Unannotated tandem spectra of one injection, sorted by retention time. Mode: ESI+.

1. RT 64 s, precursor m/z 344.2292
vs [>70%]: 98.9847
m [10-30%]: 89.0603 174.9922
w [<10%]: 133.0861

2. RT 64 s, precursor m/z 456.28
vs [>70%]: 113.0601
m [10-30%]: 133.0860 254.0083
w [<10%]: 114.0634 237.0056 222.9904 129.0529

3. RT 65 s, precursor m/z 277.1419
vs [>70%]: 149.0234
m [10-30%]: 57.0708 277.1411

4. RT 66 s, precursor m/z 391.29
vs [>70%]: 149.0235
m [10-30%]: 286.0099 287.0068 357.0678 356.0701 91.0580 89.0604 285.0097
w [<10%]: 150.0269 133.0861

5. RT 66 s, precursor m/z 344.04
vs [>70%]: 98.9847
s [30-70%]: 174.9923
m [10-30%]: 89.0603 133.0861
w [<10%]: 176.9892 251.0000 177.1122

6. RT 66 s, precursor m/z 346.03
vs [>70%]: 98.9847
s [30-70%]: 174.9922
m [10-30%]: 89.0603 176.9891 133.0860

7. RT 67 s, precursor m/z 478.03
vs [>70%]: 133.0860
m [10-30%]: 177.1122
w [<10%]: 134.0894 319.9801 131.0703 132.0034

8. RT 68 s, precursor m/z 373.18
vs [>70%]: 285.0095
s [30-70%]: 91.0580 286.0099
m [10-30%]: 287.0068 373.1833 268.9777 355.0695
w [<10%]: 299.0611 89.0604 356.0702

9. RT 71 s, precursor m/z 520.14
vs [>70%]: 133.0861
s [30-70%]: 299.0615
m [10-30%]: 177.1122 167.0555 300.0619 344.9756 301.0593
w [<10%]: 149.0448 134.0893 359.0283

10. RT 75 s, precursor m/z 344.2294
vs [>70%]: 98.9847
m [10-30%]: 89.0603 174.9923
w [<10%]: 133.0861

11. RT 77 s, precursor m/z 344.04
vs [>70%]: 98.9847
s [30-70%]: 174.9922
m [10-30%]: 89.0603 133.0861
w [<10%]: 176.9892 251.0000

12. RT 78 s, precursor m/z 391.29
vs [>70%]: 149.0234
m [10-30%]: 286.0097 287.0070 357.0678 356.0706 91.0581 285.0095 89.0603 150.0267
w [<10%]: 167.0340

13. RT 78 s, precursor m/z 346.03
vs [>70%]: 98.9847
s [30-70%]: 174.9922
m [10-30%]: 89.0603 176.9891
w [<10%]: 133.0861

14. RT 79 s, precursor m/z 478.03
vs [>70%]: 133.0860
m [10-30%]: 177.1121 134.0894
w [<10%]: 131.0707 319.9803

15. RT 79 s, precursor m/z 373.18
vs [>70%]: 285.0095
s [30-70%]: 91.0580 286.0098
m [10-30%]: 373.1833 287.0070 268.9774 355.0697
w [<10%]: 299.0614 356.0704 89.0602

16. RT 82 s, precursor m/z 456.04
vs [>70%]: 113.0601
m [10-30%]: 254.0084 133.0861
w [<10%]: 114.0634 129.0531 222.9903 237.0058 367.0559

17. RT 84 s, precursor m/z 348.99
vs [>70%]: 98.9847
m [10-30%]: 113.0600 139.0157
w [<10%]: 176.9891 164.9301 135.0030 174.9923 80.9487 107.9672 90.9771

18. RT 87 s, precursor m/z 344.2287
vs [>70%]: 98.9847
m [10-30%]: 89.0603 174.9922
w [<10%]: 133.0861

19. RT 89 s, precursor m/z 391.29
vs [>70%]: 149.0235
m [10-30%]: 287.0073 286.0099 357.0677 356.0703 91.0581 285.0093 89.0603
w [<10%]: 150.0266 167.0342

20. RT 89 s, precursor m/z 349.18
vs [>70%]: 98.9847 349.1826
m [10-30%]: 113.0601 176.9891 272.9816 139.0154 274.9784 174.9922 164.9305
w [<10%]: 90.9771

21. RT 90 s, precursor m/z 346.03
vs [>70%]: 98.9846
s [30-70%]: 174.9922
m [10-30%]: 176.9891 89.0603
w [<10%]: 133.0860

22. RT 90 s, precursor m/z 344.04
vs [>70%]: 98.9847
s [30-70%]: 174.9923
m [10-30%]: 89.0603 133.0861
w [<10%]: 176.9892 251.0001

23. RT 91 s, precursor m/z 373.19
vs [>70%]: 285.0096
s [30-70%]: 91.0580 286.0098
m [10-30%]: 287.0070 268.9775 355.0698
w [<10%]: 299.0616 356.0699 89.0603 167.0557

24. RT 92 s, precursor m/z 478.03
vs [>70%]: 133.0860
m [10-30%]: 177.1121
w [<10%]: 134.0893 319.9797 132.0031

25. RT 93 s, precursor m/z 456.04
vs [>70%]: 113.0601
m [10-30%]: 254.0085 133.0861
w [<10%]: 129.0529 114.0634 237.0058 222.9901 107.9672 367.0565

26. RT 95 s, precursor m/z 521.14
vs [>70%]: 133.0861 299.0616
s [30-70%]: 300.0619
m [10-30%]: 167.0555 301.0591 177.1122 344.9767 149.0448
w [<10%]: 134.0894 239.0948

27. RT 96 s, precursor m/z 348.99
vs [>70%]: 98.9846
m [10-30%]: 113.0601 139.0155
w [<10%]: 176.9892 164.9301 272.9817 90.9772 107.9670 135.0028 174.9916

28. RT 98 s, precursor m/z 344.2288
vs [>70%]: 98.9847
m [10-30%]: 174.9923 89.0604
w [<10%]: 133.0862

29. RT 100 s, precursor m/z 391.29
vs [>70%]: 149.0234
m [10-30%]: 286.0099 287.0069 91.0579 356.0699 357.0676 285.0095 89.0603
w [<10%]: 150.0267 355.0703

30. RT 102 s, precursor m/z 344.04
vs [>70%]: 98.9847
s [30-70%]: 174.9922
m [10-30%]: 89.0603 133.0861
w [<10%]: 176.9891 251.0000

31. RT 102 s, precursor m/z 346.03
vs [>70%]: 98.9846
s [30-70%]: 174.9922
m [10-30%]: 89.0603 176.9892
w [<10%]: 133.0860

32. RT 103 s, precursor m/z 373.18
vs [>70%]: 285.0094
s [30-70%]: 91.0579 286.0098
m [10-30%]: 287.0070 268.9775 355.0695 373.1833
w [<10%]: 299.0615 356.0695 288.0070

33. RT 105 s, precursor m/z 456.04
vs [>70%]: 113.0601
m [10-30%]: 254.0084 133.0861
w [<10%]: 114.0634 107.9673 129.0529 237.0057 222.9902 135.0029

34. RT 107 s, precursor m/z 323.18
vs [>70%]: 113.0602
m [10-30%]: 107.9673 90.9773
w [<10%]: 164.9307 323.1838 114.0634 80.9485 87.0447

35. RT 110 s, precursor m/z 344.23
vs [>70%]: 98.9847
s [30-70%]: 174.9923
m [10-30%]: 89.0604 133.0861
w [<10%]: 176.9892 107.9673 251.0002

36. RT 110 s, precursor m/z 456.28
vs [>70%]: 113.0602
m [10-30%]: 107.9673 133.0862
w [<10%]: 254.0087 114.0634 129.0530 135.0031 222.9904 237.0060

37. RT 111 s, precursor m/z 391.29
vs [>70%]: 149.0234
m [10-30%]: 286.0097 91.0580 287.0069 107.9672 357.0679 356.0703 90.9773 285.0096 89.0604

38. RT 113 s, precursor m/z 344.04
vs [>70%]: 98.9847
s [30-70%]: 174.9923
m [10-30%]: 89.0603 133.0861
w [<10%]: 176.9892 107.9673 251.0001 102.0918 177.1122

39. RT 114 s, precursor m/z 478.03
vs [>70%]: 133.0860
m [10-30%]: 177.1121
w [<10%]: 134.0892 107.9672 131.0703

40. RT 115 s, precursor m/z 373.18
vs [>70%]: 285.0094
s [30-70%]: 91.0579 286.0097
m [10-30%]: 287.0070 373.1827 268.9774 299.0613 355.0697
w [<10%]: 356.0696 167.0555

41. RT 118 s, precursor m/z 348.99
vs [>70%]: 98.9847
m [10-30%]: 113.0601 139.0156 80.9485 107.9673 164.9306
w [<10%]: 90.9773 176.9894 135.0033 89.0604

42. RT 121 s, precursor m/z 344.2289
vs [>70%]: 98.9847
m [10-30%]: 89.0604 174.9923
w [<10%]: 133.0862 107.9672

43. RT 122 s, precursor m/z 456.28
vs [>70%]: 113.0601
m [10-30%]: 107.9673 133.0861
w [<10%]: 254.0085 114.0634 129.0530 135.0031 222.9903 237.0058

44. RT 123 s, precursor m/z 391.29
vs [>70%]: 149.0234
m [10-30%]: 107.9673 287.0071 91.0580 286.0098 357.0677 356.0705 90.9773 285.0096 89.0603

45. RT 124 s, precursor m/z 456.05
vs [>70%]: 113.0602
m [10-30%]: 107.9673 133.0862
w [<10%]: 254.0087 135.0031 129.0530 114.0634 237.0057 222.9905

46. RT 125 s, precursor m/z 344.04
vs [>70%]: 98.9847
s [30-70%]: 174.9923
m [10-30%]: 89.0603 133.0861
w [<10%]: 176.9891 107.9672 251.0002

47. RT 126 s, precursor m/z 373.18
vs [>70%]: 285.0096
s [30-70%]: 91.0580 286.0098
m [10-30%]: 287.0070 373.1835 268.9780 355.0699 299.0618
w [<10%]: 356.0706 89.0603

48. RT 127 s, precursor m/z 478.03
vs [>70%]: 133.0860
m [10-30%]: 177.1122
w [<10%]: 134.0893 107.9674

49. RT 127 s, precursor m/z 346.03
vs [>70%]: 98.9847
s [30-70%]: 174.9923
m [10-30%]: 89.0603 176.9892 133.0861
w [<10%]: 107.9672 135.0030

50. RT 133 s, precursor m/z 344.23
vs [>70%]: 98.9847
s [30-70%]: 174.9923
m [10-30%]: 89.0603 133.0861
w [<10%]: 176.9892 107.9672 251.0001

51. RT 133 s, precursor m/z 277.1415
vs [>70%]: 149.0233
m [10-30%]: 277.1408 57.0707
w [<10%]: 80.9484 164.9303 84.9603 107.9672

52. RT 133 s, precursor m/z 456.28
vs [>70%]: 113.0602
m [10-30%]: 107.9673 133.0861
w [<10%]: 254.0085 135.0031 129.0531 114.0634 237.0059 222.9903

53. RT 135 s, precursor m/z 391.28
vs [>70%]: 149.0233
m [10-30%]: 107.9672 286.0097 287.0073 356.0702 90.9772 357.0676 91.0580 285.0097 89.0603

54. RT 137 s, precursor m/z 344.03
vs [>70%]: 98.9847
s [30-70%]: 174.9922
m [10-30%]: 89.0603 133.0861
w [<10%]: 176.9892 107.9672 251.0000

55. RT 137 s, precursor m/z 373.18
vs [>70%]: 285.0095
s [30-70%]: 91.0580 286.0095
m [10-30%]: 287.0071 373.1834 268.9778 355.0696
w [<10%]: 299.0614 356.0697 357.0679

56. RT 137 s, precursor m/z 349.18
vs [>70%]: 98.9847 349.1828
s [30-70%]: 113.0600
m [10-30%]: 176.9891 139.0154 272.9814 174.9925 135.0030 274.9790 107.9672

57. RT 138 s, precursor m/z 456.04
vs [>70%]: 113.0601
m [10-30%]: 133.0861 107.9672
w [<10%]: 254.0082 129.0531 135.0029 114.0634 237.0055 222.9902 164.9316

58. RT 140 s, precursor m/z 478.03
vs [>70%]: 133.0860
m [10-30%]: 177.1121
w [<10%]: 134.0894

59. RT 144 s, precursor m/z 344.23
vs [>70%]: 98.9846
s [30-70%]: 174.9922
m [10-30%]: 89.0603 133.0860
w [<10%]: 176.9890 251.0000

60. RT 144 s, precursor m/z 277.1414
vs [>70%]: 149.0234
m [10-30%]: 277.1410 57.0708
w [<10%]: 80.9485 164.9304 84.9603 90.9773 98.9759

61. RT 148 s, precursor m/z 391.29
vs [>70%]: 149.0234
m [10-30%]: 90.9772 286.0098 287.0075 91.0580 357.0672 285.0096 356.0705
w [<10%]: 89.0604 107.9673

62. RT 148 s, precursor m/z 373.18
vs [>70%]: 285.0095
s [30-70%]: 91.0580 373.1831 286.0097
m [10-30%]: 287.0070 90.9772 268.9774 355.0692 299.0617
w [<10%]: 89.0603

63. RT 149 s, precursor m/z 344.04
vs [>70%]: 98.9847
s [30-70%]: 174.9923
m [10-30%]: 89.0604 133.0862
w [<10%]: 176.9893 90.9773 251.0000 177.1123 102.0919

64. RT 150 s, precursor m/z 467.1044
vs [>70%]: 90.9773
m [10-30%]: 80.9485 135.0033 107.9673 232.9281 250.9385
w [<10%]: 88.9789 91.0581 465.2306 220.9341

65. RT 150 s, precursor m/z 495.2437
vs [>70%]: 90.9773
m [10-30%]: 495.2406 220.9345 80.9485 107.9673 232.9281
w [<10%]: 250.9386 437.2354 82.9456 158.9641

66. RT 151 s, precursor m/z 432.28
vs [>70%]: 133.0861
s [30-70%]: 90.9772
m [10-30%]: 158.9641 220.9346 177.1122 98.9847 232.9280 296.9208
w [<10%]: 250.9380 119.0858

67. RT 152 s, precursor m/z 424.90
vs [>70%]: 90.9773 220.9346
m [10-30%]: 232.9282 250.9386 423.1988 328.8632 288.9214 246.9438
w [<10%]: 107.9672 158.9641

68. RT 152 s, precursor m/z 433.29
vs [>70%]: 133.0861 90.9773
s [30-70%]: 220.9346
m [10-30%]: 177.1122 158.9641 232.9280 98.9847 296.9207 250.9382
w [<10%]: 119.0859

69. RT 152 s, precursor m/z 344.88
vs [>70%]: 98.9847
s [30-70%]: 174.9923 89.0603
m [10-30%]: 133.0861
w [<10%]: 176.9892 232.9284 90.9773 80.9485 84.9603 250.9382

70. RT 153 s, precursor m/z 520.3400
vs [>70%]: 299.0617 133.0861
s [30-70%]: 220.9346 167.0556 300.0621
m [10-30%]: 344.9766 158.9642 177.1122 301.0595 234.9502

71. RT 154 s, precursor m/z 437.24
vs [>70%]: 437.2363
m [10-30%]: 234.9501 220.9345
w [<10%]: 113.0601 232.9281 254.8990 107.9672 104.9929 135.0031 158.9639

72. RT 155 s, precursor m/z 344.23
vs [>70%]: 98.9847
s [30-70%]: 174.9923
m [10-30%]: 89.0604 133.0861
w [<10%]: 176.9892 251.0002 90.9773

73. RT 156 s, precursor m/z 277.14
vs [>70%]: 149.0234
m [10-30%]: 277.1409 84.9603 80.9485 164.9303
w [<10%]: 90.9773 207.0541 189.0435 175.0278 260.9581

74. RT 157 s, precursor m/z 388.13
vs [>70%]: 285.0095 355.0696
s [30-70%]: 91.0580
m [10-30%]: 286.0098 356.0701 89.0603 357.0681 287.0071 133.0860 268.9778

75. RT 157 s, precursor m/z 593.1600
vs [>70%]: 91.0580
s [30-70%]: 285.0094
m [10-30%]: 299.0615 73.0476 239.0948 167.0555 286.0095
w [<10%]: 303.0200 355.0692 418.9944

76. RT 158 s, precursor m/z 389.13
vs [>70%]: 285.0095
s [30-70%]: 149.0233 355.0696 91.0579
m [10-30%]: 286.0096 356.0701 89.0603 287.0070 357.0678 133.0860

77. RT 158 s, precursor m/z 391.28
vs [>70%]: 149.0234
m [10-30%]: 286.0097 287.0068 357.0676 91.0579 356.0700 285.0094
w [<10%]: 150.0267 167.0339 355.0694

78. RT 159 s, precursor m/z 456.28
vs [>70%]: 113.0601
m [10-30%]: 254.0085 129.0526 133.0860
w [<10%]: 237.0060 222.9904 325.2115 114.0635 427.0590 350.9869

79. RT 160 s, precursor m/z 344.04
vs [>70%]: 98.9847
s [30-70%]: 174.9922
m [10-30%]: 89.0603
w [<10%]: 133.0861 176.9890 251.0001

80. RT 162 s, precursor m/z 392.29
vs [>70%]: 149.0234
m [10-30%]: 287.0072
w [<10%]: 150.0268 357.0680 167.0339 91.0581

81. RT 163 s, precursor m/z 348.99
vs [>70%]: 98.9847
m [10-30%]: 139.0155 113.0600
w [<10%]: 282.8398 328.8442 176.9891 174.9922 84.9603 57.0708 272.9827

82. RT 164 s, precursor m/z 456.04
vs [>70%]: 113.0601
m [10-30%]: 254.0084 129.0526 237.0060 222.9903 133.0861
w [<10%]: 114.0634 227.9931 325.2125 280.0116

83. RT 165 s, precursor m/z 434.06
vs [>70%]: 98.9847 133.0860
m [10-30%]: 177.1124 187.0527 206.0471 302.0923 205.0395 248.0810
w [<10%]: 249.0287 119.0859

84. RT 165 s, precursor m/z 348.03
vs [>70%]: 98.9847
m [10-30%]: 174.9922 176.9892

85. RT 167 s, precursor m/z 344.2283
vs [>70%]: 98.9847
m [10-30%]: 89.0603 174.9923
w [<10%]: 133.0861

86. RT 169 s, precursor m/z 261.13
vs [>70%]: 261.1307
s [30-70%]: 174.9692 189.1276 113.0601 205.0163 90.9483 139.0391 57.0708 163.9766 176.9852

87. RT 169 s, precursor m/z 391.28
vs [>70%]: 149.0234
m [10-30%]: 91.0580 286.0099 287.0068 356.0705 357.0678
w [<10%]: 150.0268 285.0096 167.0341 299.0616

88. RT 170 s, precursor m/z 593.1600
vs [>70%]: 91.0580
s [30-70%]: 285.0095
m [10-30%]: 73.0476 299.0616 239.0949 167.0555 286.0100
w [<10%]: 268.9774 418.9948 303.0203

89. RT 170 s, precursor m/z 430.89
vs [>70%]: 133.0861 98.9847
m [10-30%]: 177.1122
w [<10%]: 208.9534 210.9504 344.9755 119.0859 359.0284 103.0757 131.0701

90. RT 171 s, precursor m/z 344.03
vs [>70%]: 98.9847
s [30-70%]: 174.9922
m [10-30%]: 89.0603 133.0861
w [<10%]: 176.9892 251.0001

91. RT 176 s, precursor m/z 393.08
vs [>70%]: 149.0234
m [10-30%]: 150.0267
w [<10%]: 113.0601 167.0339

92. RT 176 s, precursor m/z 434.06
vs [>70%]: 133.0860
s [30-70%]: 98.9847
m [10-30%]: 187.0528 177.1121 205.0399 206.0473 302.0921 249.0288 248.0818
w [<10%]: 134.0894

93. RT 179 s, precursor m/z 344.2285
vs [>70%]: 98.9846
m [10-30%]: 89.0603 174.9921
w [<10%]: 133.0860

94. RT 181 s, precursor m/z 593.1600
vs [>70%]: 91.0579
s [30-70%]: 285.0092 73.0475
m [10-30%]: 299.0613 239.0947 167.0553 286.0097
w [<10%]: 355.0691 89.0602 418.9948

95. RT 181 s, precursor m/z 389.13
vs [>70%]: 149.0233
s [30-70%]: 285.0093 355.0695 89.0603 91.0579 133.0860
m [10-30%]: 286.0096 356.0700 287.0070 299.0612

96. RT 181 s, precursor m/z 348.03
vs [>70%]: 98.9846
m [10-30%]: 174.9922 176.9891
w [<10%]: 252.9971

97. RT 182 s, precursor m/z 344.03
vs [>70%]: 98.9846
s [30-70%]: 174.9922
m [10-30%]: 89.0603 133.0860
w [<10%]: 176.9890 251.0000

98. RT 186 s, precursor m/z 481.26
vs [>70%]: 481.2618
m [10-30%]: 113.0601
w [<10%]: 253.1411 425.8277 443.8369 133.0861 426.8286 479.2200 197.1171 407.8180

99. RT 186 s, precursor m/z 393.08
vs [>70%]: 149.0234
m [10-30%]: 113.0601 150.0267
w [<10%]: 167.0339 245.0783

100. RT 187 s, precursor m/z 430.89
vs [>70%]: 133.0861
s [30-70%]: 98.9847
m [10-30%]: 177.1122
w [<10%]: 208.9533 119.0858 134.0894 210.9501

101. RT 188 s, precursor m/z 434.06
vs [>70%]: 133.0860
s [30-70%]: 98.9847
m [10-30%]: 177.1122 187.0529 205.0397 206.0474 249.0291 302.0918 248.0816
w [<10%]: 134.0892

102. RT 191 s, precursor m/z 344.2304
vs [>70%]: 98.9847
m [10-30%]: 89.0603 174.9922
w [<10%]: 133.0860

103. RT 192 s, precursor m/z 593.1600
vs [>70%]: 91.0579
s [30-70%]: 285.0092 73.0475
m [10-30%]: 299.0614 239.0945 167.0554 286.0095
w [<10%]: 268.9777 300.0620 287.0064

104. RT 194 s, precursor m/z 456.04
vs [>70%]: 113.0601
m [10-30%]: 254.0084 133.0860
w [<10%]: 237.0058 114.0633 222.9902 129.0533 325.2121 280.0113

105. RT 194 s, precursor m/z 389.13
vs [>70%]: 149.0233
s [30-70%]: 285.0094 89.0603 355.0695 133.0860 91.0579
m [10-30%]: 286.0095 356.0699 287.0070 357.0677

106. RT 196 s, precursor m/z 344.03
vs [>70%]: 98.9846
s [30-70%]: 174.9922
m [10-30%]: 89.0603 133.0860
w [<10%]: 176.9891 250.9998 177.1120

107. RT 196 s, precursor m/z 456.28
vs [>70%]: 113.0601
m [10-30%]: 254.0083 133.0860
w [<10%]: 114.0634 222.9902 237.0056 129.0533

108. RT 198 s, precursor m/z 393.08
vs [>70%]: 149.0234
m [10-30%]: 113.0601 150.0267
w [<10%]: 167.0340

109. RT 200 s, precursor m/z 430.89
vs [>70%]: 133.0861
s [30-70%]: 98.9847
m [10-30%]: 177.1122
w [<10%]: 208.9534 134.0894 119.0858 210.9503

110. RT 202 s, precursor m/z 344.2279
vs [>70%]: 98.9847
m [10-30%]: 89.0603 174.9922 133.0861

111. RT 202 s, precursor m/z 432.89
vs [>70%]: 133.0860
s [30-70%]: 98.9847
m [10-30%]: 177.1122 187.0528 206.0477 249.0294 205.0397 302.0921 248.0816
w [<10%]: 134.0894

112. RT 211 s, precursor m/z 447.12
vs [>70%]: 103.0758
s [30-70%]: 133.0860 359.0280
m [10-30%]: 147.1015 167.0553 360.0283 149.0450 361.0257 177.1120 225.0425

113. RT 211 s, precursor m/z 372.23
vs [>70%]: 285.0093
s [30-70%]: 91.0579 286.0097
m [10-30%]: 89.0602 287.0070 268.9775 355.0698 133.0860
w [<10%]: 299.0615 356.0699

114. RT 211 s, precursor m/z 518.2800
vs [>70%]: 133.0860
s [30-70%]: 299.0615
m [10-30%]: 177.1121 300.0618 167.0554 344.9761
w [<10%]: 149.0449 239.0943 359.0279 131.0705

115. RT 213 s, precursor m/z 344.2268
vs [>70%]: 98.9847
m [10-30%]: 89.0603 174.9922 133.0861

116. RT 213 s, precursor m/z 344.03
vs [>70%]: 98.9847
s [30-70%]: 174.9922 89.0603
m [10-30%]: 133.0861
w [<10%]: 176.9891 250.9999 177.1122

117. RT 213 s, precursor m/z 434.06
vs [>70%]: 133.0860
m [10-30%]: 177.1120 98.9847
w [<10%]: 134.0893

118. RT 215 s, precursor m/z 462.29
vs [>70%]: 133.0859
s [30-70%]: 359.0281 134.0893
m [10-30%]: 360.0290 361.0251 167.0555
w [<10%]: 177.1120 149.0448 99.0445 178.1155

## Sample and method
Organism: Theonella swinhoei
MS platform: Q Exactive
Preparation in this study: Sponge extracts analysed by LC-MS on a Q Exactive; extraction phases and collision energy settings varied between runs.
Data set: Theonella swinhoei (white chemotype)
MassIVE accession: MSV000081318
